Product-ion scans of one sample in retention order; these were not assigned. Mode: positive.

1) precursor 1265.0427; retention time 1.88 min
235.134 12
341.147 9
461.020 13
585.874 6
643.911 6
644.011 100
644.989 4
645.048 6
646.010 4
775.457 11
784.944 12
814.865 5
822.978 5
830.927 8
867.000 7
914.691 6
979.848 11
1132.852 6

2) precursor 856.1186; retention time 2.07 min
217.032 11
235.099 27
283.161 12
543.666 8
584.821 5
606.005 6
606.841 6
622.039 5
643.937 7
644.011 100
645.042 5
646.008 6
646.703 5
666.112 5
702.099 7
709.107 7
742.148 5
814.176 5

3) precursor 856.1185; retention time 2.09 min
161.021 9
235.093 19
239.080 7
379.012 10
413.100 10
442.059 11
463.033 7
568.091 11
572.555 16
602.020 9
640.658 7
644.009 100
645.013 21
645.992 8
657.008 7
674.643 11
695.046 8
695.979 8

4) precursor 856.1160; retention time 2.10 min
235.101 12
320.832 7
368.733 7
378.074 10
482.031 12
517.070 4
547.801 4
581.023 6
622.020 5
644.013 100
645.016 19
699.084 14
703.009 11
713.941 7
751.151 7

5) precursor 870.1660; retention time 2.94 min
189.162 20
249.145 100
251.167 21
258.039 16
285.122 17
354.116 17
426.146 19
440.296 16
460.085 17
479.179 16
497.134 15
535.078 19
548.129 17
644.007 86
654.150 17
663.512 18
710.221 18
749.139 23

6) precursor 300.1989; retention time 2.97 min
102.113 11
119.089 12
149.102 18
151.075 14
159.019 11
159.064 11
167.072 100
167.103 13
168.078 18
173.058 11
193.139 12
203.129 13
207.152 12
208.040 12
228.122 11
229.120 12
257.242 12
277.092 11

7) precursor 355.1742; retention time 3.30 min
141.075 9
142.981 6
147.077 7
149.064 7
151.079 10
157.020 9
163.071 8
169.107 8
191.075 11
193.118 7
213.168 13
217.160 10
218.120 7
231.107 10
325.033 7
331.155 7
353.203 7
355.173 100

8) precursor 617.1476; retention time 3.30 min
179.037 32
192.155 38
309.038 50
311.951 32
319.152 40
319.197 33
333.129 38
371.033 32
415.968 48
417.138 35
447.081 46
477.999 40
482.103 47
540.006 64
558.018 40
573.302 46
574.303 37
617.144 100

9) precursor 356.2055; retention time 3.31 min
125.025 66
137.059 100
159.072 51
161.097 49
175.114 54
176.994 65
187.026 59
195.099 47
195.119 58
211.034 46
226.048 80
249.113 61
262.149 55
293.177 67
297.170 49
305.013 56
308.099 57
309.174 49

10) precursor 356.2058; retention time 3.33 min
107.039 71
115.037 82
129.056 68
135.119 64
137.058 75
155.077 51
160.085 63
163.104 51
180.022 70
192.967 60
203.055 50
207.152 63
211.082 100
222.056 59
238.120 51
298.096 68
304.207 55
311.089 49

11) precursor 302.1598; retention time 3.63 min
95.085 37
107.087 25
109.066 16
123.086 23
127.073 12
140.104 9
155.104 39
179.082 13
179.102 8
183.087 10
189.130 14
189.172 14
200.129 100
201.102 9
202.112 14
206.052 15
214.093 9
264.074 13

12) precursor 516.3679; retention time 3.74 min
152.081 15
153.048 30
173.140 23
180.092 15
203.145 25
215.104 26
217.119 26
259.130 15
297.113 16
307.202 20
314.203 15
336.207 17
465.270 15
481.277 17
484.347 21
485.336 14
499.311 20
516.367 100

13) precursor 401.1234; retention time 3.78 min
131.083 15
137.061 19
145.065 16
147.044 28
161.066 16
161.179 15
177.091 26
193.083 17
194.095 100
195.054 17
195.099 25
207.058 16
225.144 14
261.104 15
262.160 16
284.086 16
313.091 16
331.175 16

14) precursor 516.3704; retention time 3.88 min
133.101 18
153.088 11
161.099 15
163.110 13
169.101 12
173.095 13
173.134 18
185.128 19
187.154 14
237.137 14
301.169 13
315.201 13
357.183 15
452.310 25
484.334 15
485.352 11
514.290 13
516.368 100

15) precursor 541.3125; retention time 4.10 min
151.080 9
159.120 7
201.105 8
201.129 10
219.139 9
220.177 8
225.133 8
238.181 9
283.121 8
305.097 8
309.281 8
356.112 7
369.129 8
397.199 8
430.145 8
467.275 10
539.311 17
541.312 100

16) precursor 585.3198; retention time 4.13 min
109.104 21
161.063 21
163.036 24
175.169 19
179.113 21
184.072 100
199.149 22
213.187 19
219.175 27
244.145 19
245.158 31
259.148 25
296.265 19
405.320 35
408.336 19
469.327 42
504.268 22
542.297 44

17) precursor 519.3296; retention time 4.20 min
107.083 60
119.084 40
121.101 49
143.085 67
147.117 58
161.135 50
163.114 52
173.136 72
187.149 50
189.130 43
201.129 47
231.138 54
233.153 51
251.134 41
437.310 43
455.312 59
481.293 49
517.310 100

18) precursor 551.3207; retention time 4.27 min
133.100 27
161.133 24
184.075 28
185.097 24
185.131 39
187.145 22
197.093 24
203.146 52
205.126 30
217.125 26
219.141 28
251.127 22
285.188 22
309.103 22
435.282 28
437.237 24
487.301 100
512.312 27

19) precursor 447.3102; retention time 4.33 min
108.087 58
109.098 58
113.060 48
119.087 66
121.101 46
135.115 75
145.099 98
149.096 65
168.068 50
187.108 51
187.154 66
189.161 100
193.129 47
195.142 49
205.156 48
235.143 54
247.175 73
411.292 61

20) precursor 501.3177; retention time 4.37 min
95.086 53
105.074 38
107.075 43
131.082 36
133.104 48
147.077 31
155.088 30
157.100 65
173.135 67
175.111 32
187.149 100
201.154 31
203.143 51
213.166 34
215.140 34
242.194 32
259.176 37
417.267 36

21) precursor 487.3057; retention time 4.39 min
109.104 47
119.081 49
131.085 41
149.096 39
175.146 35
185.130 35
187.109 51
189.127 63
201.127 53
203.142 50
219.135 49
237.157 35
295.169 39
297.189 34
405.304 36
433.272 57
434.274 39
487.302 100

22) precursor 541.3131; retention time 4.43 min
119.090 16
123.115 21
135.082 21
148.124 19
187.156 23
210.124 17
228.117 16
243.174 17
247.214 16
297.184 23
356.192 16
443.245 17
447.240 18
457.284 19
483.310 17
523.302 16
539.291 34
541.305 100

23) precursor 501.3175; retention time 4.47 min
107.088 26
119.080 20
123.110 21
131.091 19
147.117 36
159.116 34
163.111 39
175.148 20
186.142 19
187.117 22
189.128 39
201.162 35
233.122 25
233.150 25
261.145 23
467.300 28
483.301 49
501.318 100

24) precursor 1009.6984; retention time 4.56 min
187.149 34
199.147 17
201.163 27
203.144 18
203.177 24
205.160 39
405.315 55
407.331 19
423.323 31
433.317 39
441.338 35
443.350 21
451.319 100
452.320 27
469.331 79
470.336 16
487.342 15
503.337 20

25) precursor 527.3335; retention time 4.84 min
107.088 100
147.115 49
149.140 63
161.136 98
163.075 58
163.109 34
173.133 38
184.079 36
185.137 70
187.150 36
189.168 40
201.163 43
203.157 46
205.124 51
219.149 44
351.194 44
481.273 42
525.339 54

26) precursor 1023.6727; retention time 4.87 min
201.163 14
203.183 14
205.160 13
247.169 16
249.150 18
405.315 24
406.317 14
423.323 21
433.312 14
437.309 23
451.318 58
452.322 14
455.312 33
469.331 100
470.333 35
473.331 18
487.338 15
501.318 28

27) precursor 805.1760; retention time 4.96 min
147.044 66
204.058 9
207.878 11
214.163 9
277.216 14
319.088 10
333.113 10
333.147 13
343.214 10
373.092 16
409.154 12
491.291 11
519.124 100
520.127 36
611.226 10
662.246 11
761.410 10
782.452 12

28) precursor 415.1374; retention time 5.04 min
105.050 17
105.068 16
133.064 48
134.072 16
161.058 29
177.087 21
179.069 51
193.083 34
193.194 17
194.091 29
208.038 28
208.108 100
209.112 19
217.072 20
221.151 22
283.064 17
294.274 27
380.296 17

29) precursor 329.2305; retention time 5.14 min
95.087 14
107.087 10
109.065 7
152.081 15
171.123 10
206.130 10
215.080 10
218.141 7
219.186 8
237.118 11
240.142 12
241.156 10
245.115 16
261.148 19
265.077 12
280.139 14
296.090 9
329.234 100

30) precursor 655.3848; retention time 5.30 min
135.074 5
206.154 6
217.130 6
217.157 6
234.099 5
239.080 5
273.175 8
318.205 5
325.185 5
343.260 5
437.319 10
463.177 5
555.394 7
561.160 5
567.297 5
577.199 6
653.356 11
655.382 100

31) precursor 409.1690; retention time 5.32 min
110.106 17
135.079 20
145.097 13
161.127 13
163.110 17
173.044 24
198.129 14
202.994 12
213.180 12
217.150 12
222.102 14
250.152 16
288.982 14
291.033 18
329.226 15
340.220 20
354.991 15
409.169 100

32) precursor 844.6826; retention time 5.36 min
109.063 4
119.049 4
147.044 100
148.047 11
166.093 3
198.208 4
212.062 3
229.041 3
287.047 9
352.143 3
354.970 3
355.072 22
501.114 7
539.154 8
561.133 22
562.130 5
596.286 3
622.034 3

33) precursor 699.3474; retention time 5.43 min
133.105 13
140.070 15
189.165 15
203.179 14
206.203 15
243.038 20
332.151 13
339.188 12
434.087 13
441.189 14
469.212 14
528.918 12
537.319 13
585.388 16
612.150 15
623.384 12
639.346 14
699.354 100

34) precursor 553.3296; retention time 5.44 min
121.100 20
163.149 23
177.159 49
184.059 24
187.145 31
189.155 20
201.166 40
203.178 85
204.181 22
205.155 61
285.189 26
409.346 100
410.363 21
487.233 24
509.320 66
510.334 56
511.348 63
513.301 23

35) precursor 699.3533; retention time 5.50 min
135.077 3
139.109 3
147.048 3
195.964 2
217.128 3
235.132 4
252.024 2
261.217 3
263.225 3
335.281 3
360.172 3
374.238 3
433.185 2
476.105 2
537.297 15
538.304 4
615.331 2
699.352 100

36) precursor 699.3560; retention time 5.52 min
177.140 12
182.077 9
252.197 12
258.098 8
277.120 9
318.303 15
327.164 9
347.101 8
369.096 8
447.283 9
460.186 8
486.270 9
499.258 8
537.306 13
538.316 9
599.271 8
665.214 9
699.351 100

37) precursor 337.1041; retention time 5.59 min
98.056 16
107.051 19
113.095 18
135.101 13
147.136 22
150.047 16
153.133 14
161.994 14
166.081 19
171.115 36
203.080 14
207.136 21
217.153 15
230.178 13
237.125 17
239.056 16
252.202 15
337.099 100

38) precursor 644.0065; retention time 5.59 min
120.082 14
149.061 100
151.157 15
175.148 14
193.153 16
208.060 12
263.233 12
266.097 12
279.222 20
288.108 14
315.132 15
333.214 16
462.318 12
470.330 12
563.192 16
579.229 13
595.263 15
625.327 13

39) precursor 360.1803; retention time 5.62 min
105.033 42
106.038 5
122.105 6
149.059 100
149.140 7
150.062 16
151.090 4
153.021 3
160.997 5
179.001 2
215.173 4
229.030 3
253.201 4
265.091 3
279.154 7
296.055 3
328.147 3
343.233 3

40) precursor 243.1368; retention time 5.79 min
158.069 18
158.103 15
168.086 15
169.075 28
169.098 30
171.078 67
173.135 20
182.107 41
185.099 24
186.103 27
193.100 28
197.084 20
198.097 20
199.113 21
201.105 17
210.106 21
213.092 48
225.132 100

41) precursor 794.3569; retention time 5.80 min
157.100 12
193.045 11
195.122 12
209.123 12
261.212 14
264.141 12
352.222 14
369.201 12
370.060 19
458.173 14
483.348 11
590.790 13
641.353 11
674.330 22
675.300 12
734.335 33
735.329 16
794.346 100

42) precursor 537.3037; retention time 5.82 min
97.098 6
119.082 9
133.113 6
144.060 6
147.116 10
165.156 6
169.105 6
177.091 7
178.122 7
203.181 16
205.211 5
222.152 6
226.170 5
277.132 6
308.130 5
393.255 6
455.280 6
537.302 100

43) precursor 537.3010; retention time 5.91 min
100.070 4
119.047 5
119.087 8
143.082 4
145.100 4
150.059 4
158.998 4
171.075 4
203.182 4
213.153 4
217.193 4
393.118 4
399.177 4
439.260 4
465.161 4
521.223 5
535.378 4
537.300 100

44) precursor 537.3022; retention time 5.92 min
106.074 15
112.975 14
122.104 16
133.102 15
155.084 18
169.046 13
178.080 14
182.090 13
186.125 16
200.111 13
203.161 15
203.186 14
245.095 13
249.177 14
337.116 13
365.256 13
497.345 13
537.302 100

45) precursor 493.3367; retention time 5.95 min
160.125 11
173.136 20
175.071 10
178.090 11
179.146 10
184.068 20
200.086 13
219.114 10
222.090 13
239.234 15
256.226 12
275.260 11
309.110 11
313.257 12
431.372 11
434.235 12
448.141 14
491.343 100

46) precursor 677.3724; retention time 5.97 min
107.090 12
149.104 24
156.010 11
225.116 13
228.181 15
265.237 16
276.207 12
317.171 11
332.174 11
348.216 12
357.187 12
383.239 11
442.336 13
501.190 11
515.303 12
515.347 11
621.237 12
677.376 100

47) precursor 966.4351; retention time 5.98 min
175.150 5
195.119 6
267.167 5
335.259 4
344.230 8
373.200 6
404.233 6
405.253 5
476.262 5
563.440 4
617.333 5
625.214 4
786.387 8
846.364 5
848.416 8
906.422 21
907.410 7
966.434 100

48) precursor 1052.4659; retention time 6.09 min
184.073 9
187.179 8
217.154 8
247.173 6
265.186 8
413.282 6
431.244 6
453.305 7
458.256 7
544.340 6
547.297 6
610.334 8
622.044 10
660.306 6
932.410 11
992.455 8
993.439 7
1052.462 100

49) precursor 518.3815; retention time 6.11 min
109.100 7
121.116 3
123.114 4
129.068 4
133.103 5
156.065 5
165.056 3
165.089 100
166.091 11
175.109 4
184.073 30
185.131 3
189.166 4
193.081 4
215.120 4
245.225 3
333.204 4
455.279 3

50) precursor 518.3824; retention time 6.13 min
107.088 8
131.107 8
134.111 8
135.121 10
137.096 24
152.164 9
165.092 100
166.097 22
184.077 32
187.021 9
189.127 15
203.104 8
203.146 9
267.146 9
279.241 14
280.184 8
339.302 9
431.285 9

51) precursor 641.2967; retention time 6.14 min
171.119 9
173.133 16
300.123 8
399.222 7
413.287 8
445.203 7
486.673 9
521.246 8
522.171 7
525.347 9
562.383 9
581.269 26
582.283 8
583.320 7
595.391 8
602.048 7
639.290 14
641.297 100

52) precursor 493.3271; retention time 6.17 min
105.071 24
107.083 14
109.103 16
131.088 13
152.070 13
165.093 13
171.071 13
175.145 16
195.140 12
202.989 14
209.131 19
217.122 13
223.168 20
243.056 12
247.145 12
276.152 15
395.138 12
493.322 100

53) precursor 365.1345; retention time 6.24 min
139.078 6
144.092 12
145.108 8
147.118 13
185.033 9
195.000 16
208.130 9
216.104 6
237.123 8
243.079 7
243.095 10
291.100 12
293.142 11
322.151 8
330.304 11
359.243 6
362.125 6
365.131 100

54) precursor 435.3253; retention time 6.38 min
145.101 26
147.119 39
159.117 32
161.132 31
171.113 30
173.091 24
175.144 41
189.162 24
197.127 27
201.163 23
225.158 27
241.192 28
321.253 33
333.260 24
366.253 24
379.258 24
389.315 23
435.321 100

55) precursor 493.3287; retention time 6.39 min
102.082 54
107.084 93
117.074 52
145.109 66
150.088 63
157.102 100
161.126 99
163.108 48
171.117 53
173.134 61
178.094 52
217.198 45
245.231 66
253.160 46
384.118 49
449.345 74
473.323 52
490.312 55

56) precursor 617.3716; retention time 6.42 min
115.079 31
123.120 21
135.116 23
138.095 35
145.031 23
145.099 24
161.134 24
163.037 100
163.150 26
189.167 32
201.161 37
235.203 19
244.224 20
288.194 25
336.965 21
353.308 21
539.999 51
558.023 28

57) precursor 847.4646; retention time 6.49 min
123.120 20
184.070 31
185.136 12
243.224 10
265.198 10
267.067 9
342.321 11
372.687 10
381.237 12
399.282 12
459.301 9
483.324 10
490.326 9
508.369 15
545.258 11
591.203 17
661.405 12
847.466 100

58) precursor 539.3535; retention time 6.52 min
127.076 20
153.090 11
164.104 10
184.070 18
187.156 17
203.105 12
207.025 12
247.178 14
278.211 15
291.161 12
353.283 12
403.282 15
446.092 16
481.351 11
494.220 14
505.299 13
537.337 37
539.351 100

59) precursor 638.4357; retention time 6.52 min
97.030 9
135.118 9
137.055 9
145.103 11
184.073 100
187.106 10
204.203 9
252.143 9
259.164 9
276.995 9
279.172 11
316.077 9
351.207 9
369.109 12
527.331 8
560.467 9
581.239 9
594.724 11

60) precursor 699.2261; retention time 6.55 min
109.098 22
123.078 22
161.094 20
179.076 20
187.148 21
188.146 21
195.117 23
264.011 19
277.221 23
309.078 100
311.206 19
367.180 19
433.321 20
513.414 22
607.061 22
616.264 23
697.363 26
697.445 40

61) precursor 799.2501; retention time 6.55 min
123.082 4
135.116 4
163.040 4
231.145 4
265.144 4
290.054 4
291.066 15
304.673 5
309.076 100
310.078 29
312.090 5
321.077 8
321.225 4
354.033 5
385.338 4
412.367 4
747.853 4
797.397 6

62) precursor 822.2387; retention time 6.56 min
184.071 23
201.139 13
277.226 11
292.072 13
309.076 100
310.082 34
311.100 9
335.260 14
347.217 13
457.360 10
520.290 9
691.269 9
703.190 59
704.205 44
704.252 15
710.307 12
725.461 9
788.487 10

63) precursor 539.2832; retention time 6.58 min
152.089 13
153.087 18
165.090 100
167.868 12
183.106 23
201.127 11
202.119 11
205.090 11
225.107 56
243.123 11
273.222 11
325.197 11
339.284 18
367.125 11
436.295 11
479.269 14
537.339 28
539.289 14

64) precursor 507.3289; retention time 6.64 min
121.104 6
133.108 6
135.117 12
174.140 6
177.083 6
177.159 9
209.099 7
211.150 12
236.981 5
239.196 7
292.171 8
334.279 5
367.318 5
405.261 6
406.229 6
457.342 6
505.316 11
507.330 100

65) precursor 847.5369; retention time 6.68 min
105.074 45
134.098 40
184.074 40
193.087 58
253.144 100
285.155 39
294.161 38
319.232 46
327.226 46
348.285 40
375.269 44
385.340 39
412.253 50
421.288 40
462.309 41
515.354 45
608.823 39
839.294 38

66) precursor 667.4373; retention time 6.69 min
135.078 11
184.072 29
194.129 9
200.159 10
209.136 15
249.135 10
261.138 11
266.108 9
269.201 12
540.015 26
593.167 13
605.334 11
608.268 11
622.045 100
623.038 20
665.373 15
665.497 11
667.446 93

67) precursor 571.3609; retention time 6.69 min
119.087 22
167.077 16
188.102 16
201.122 18
217.109 21
244.117 18
257.148 16
313.206 18
344.210 17
441.261 21
469.278 18
525.729 17
529.313 17
539.339 100
540.346 62
554.388 26
569.282 22
569.420 19

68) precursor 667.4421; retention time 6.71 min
97.065 10
137.056 12
139.073 9
149.129 9
156.081 9
184.088 10
207.132 10
249.151 14
328.227 9
606.331 10
619.214 12
622.032 100
622.243 9
623.033 40
638.424 9
665.429 29
665.487 9
667.443 70

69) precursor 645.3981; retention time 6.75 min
123.115 22
151.073 20
165.090 20
181.115 10
268.050 12
291.157 18
315.203 13
319.260 21
345.224 11
374.285 12
377.243 11
482.297 22
482.337 100
483.336 52
484.321 13
560.278 10
642.387 15
642.500 11

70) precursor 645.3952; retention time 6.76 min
95.083 19
177.117 19
195.101 22
197.072 17
203.149 21
230.159 17
277.226 18
290.222 19
306.073 20
315.109 22
411.365 23
459.003 18
482.319 18
482.357 18
589.306 21
591.299 17
642.413 17
645.400 100

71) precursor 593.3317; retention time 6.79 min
95.115 13
133.095 15
155.044 13
157.083 11
159.029 12
164.113 12
173.110 17
184.069 13
272.090 17
339.652 17
353.239 12
423.251 12
423.341 11
451.314 12
469.317 36
470.333 13
471.356 12
593.336 100

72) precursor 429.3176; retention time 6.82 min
111.084 9
123.077 11
135.115 8
141.112 7
149.141 7
156.101 10
159.116 14
161.135 17
183.077 7
187.145 16
205.156 7
216.187 8
225.124 8
255.215 8
276.207 10
320.240 8
363.152 7
429.317 100

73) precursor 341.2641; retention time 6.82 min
139.075 15
149.136 11
179.089 10
181.103 5
238.095 14
243.095 7
278.849 8
297.344 6
329.140 5
330.173 7
337.810 5
341.267 100

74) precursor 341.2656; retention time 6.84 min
95.086 100
115.078 68
131.109 91
133.100 67
136.118 55
147.119 58
151.113 61
163.118 53
181.095 90
205.042 98
206.078 66
222.082 87
237.046 52
244.098 56
245.077 79
252.063 68
266.104 53
283.172 56

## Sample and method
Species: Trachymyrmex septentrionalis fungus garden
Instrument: maXis
Preparation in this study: Fungus gardens extracted with dichloromethane:methanol 2:1; UltiMate 3000 UPLC, Kinetex C18 1.7 um 50x2.1 mm column, maXis Q-TOF, ESI positive.
Method: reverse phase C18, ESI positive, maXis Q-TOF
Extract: dichloromethane-methanol 2:1
Latitude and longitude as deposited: 39.87 N, 74.52 W
Material: fungus garden
Project: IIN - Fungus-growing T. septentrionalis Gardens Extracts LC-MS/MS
